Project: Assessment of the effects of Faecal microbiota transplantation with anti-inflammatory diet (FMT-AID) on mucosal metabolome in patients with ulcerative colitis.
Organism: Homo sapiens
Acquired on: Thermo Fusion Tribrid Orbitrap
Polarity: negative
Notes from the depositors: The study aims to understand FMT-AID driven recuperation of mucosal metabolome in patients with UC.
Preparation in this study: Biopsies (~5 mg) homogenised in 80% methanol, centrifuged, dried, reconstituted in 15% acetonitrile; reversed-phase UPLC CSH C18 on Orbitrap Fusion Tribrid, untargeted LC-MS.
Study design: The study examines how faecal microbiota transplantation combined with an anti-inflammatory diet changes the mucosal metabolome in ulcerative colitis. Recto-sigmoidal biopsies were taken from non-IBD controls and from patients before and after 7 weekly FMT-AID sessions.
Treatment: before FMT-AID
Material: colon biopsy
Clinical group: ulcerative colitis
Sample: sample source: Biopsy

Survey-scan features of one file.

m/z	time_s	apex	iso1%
194.046	739	2.4e4	-
115.923	739	2.1e4	-
150.983	739	1.8e4	-
296.891	739	1.7e4	-
243.062	739	1.5e4	-
138.860	741	2.8e4	-
267.073	741	2.0e4	-
124.007	741	2.0e4	-
112.987	741	2.0e4	-
122.975	741	1.4e4	-
151.026	741	1.3e4	-
142.996	742	1.5e4	-
169.087	744	1.4e4	-
346.056	746	2.6e4	-
216.937	746	1.8e4	-
240.911	746	1.7e4	-
136.863	747	1.5e5	-
226.996	747	3.9e4	-
118.932	747	2.6e4	-
257.007	749	3.6e4	-
207.967	749	3.5e4	-
253.919	749	2.5e4	-
357.922	749	1.6e4	-
450.081	749	1.6e4	-
225.924	749	1.3e4	-
289.895	749	1.3e4	-
136.964	751	5.5e4	-
150.889	751	2.0e4	-
261.939	751	1.3e4	-
279.867	753	5.0e4	-
146.923	753	4.0e4	-
281.864	753	3.6e4	-
241.012	753	2.8e4	-
446.072	753	2.2e4	-
339.878	753	1.3e4	-
173.894	753	1.3e4	-
143.934	753	1.3e4	-
138.980	754	4.6e4	-
438.567	754	2.3e4	-
205.883	754	2.1e4	-
271.929	754	2.0e4	-
228.903	754	1.4e4	-
308.916	754	1.3e4	-
179.903	754	1.2e4	-
92.928	756	1.2e5	-
104.954	756	1.1e5	-
193.952	756	4.6e4	-
173.468	756	1.6e4	-
115.918	756	1.6e4	-
159.896	756	1.5e4	-
116.931	756	1.5e4	-
201.889	758	1.9e5	-
167.836	758	1.7e5	-
269.838	758	1.5e5	-
116.929	758	9.4e4	-
116.930	758	6.5e4	-
273.832	758	4.4e4	-
167.928	758	2.3e4	-
333.043	758	2.1e4	-
209.923	758	1.3e4	-
169.834	760	1.9e5	-
271.835	760	1.4e5	-
203.886	760	1.2e5	-
177.957	760	8.4e4	-
195.854	760	2.6e4	-
131.951	760	2.4e4	-
173.829	760	2.3e4	-
157.899	760	2.2e4	-
238.937	760	1.6e4	-
154.898	761	4.4e4	-
156.866	761	1.7e4	-
211.918	763	2.1e5	-
155.865	763	1.3e5	-
191.860	763	9.7e4	-
171.832	763	6.5e4	-
112.987	763	1.9e4	-
166.975	763	1.9e4	-
150.947	763	1.8e4	-
458.078	763	1.6e4	-
213.915	765	6.7e4	-
174.887	765	6.0e4	-
316.532	765	1.7e4	-
338.874	765	1.5e4	-
96.922	765	1.3e4	-
256.846	765	1.3e4	-
629.074	767	2.1e4	-
158.847	767	2.0e4	-
176.884	767	1.8e4	-
576.816	767	1.2e4	-
118.932	768	2.2e4	-
547.958	768	1.8e4	-
283.903	768	1.3e4	-
223.839	770	4.5e4	-
263.856	770	1.8e4	-
241.793	770	1.6e4	-
222.947	770	1.6e4	-
222.842	770	1.5e4	-
476.558	770	1.5e4	-
136.894	770	1.4e4	-
208.934	770	1.3e4	-
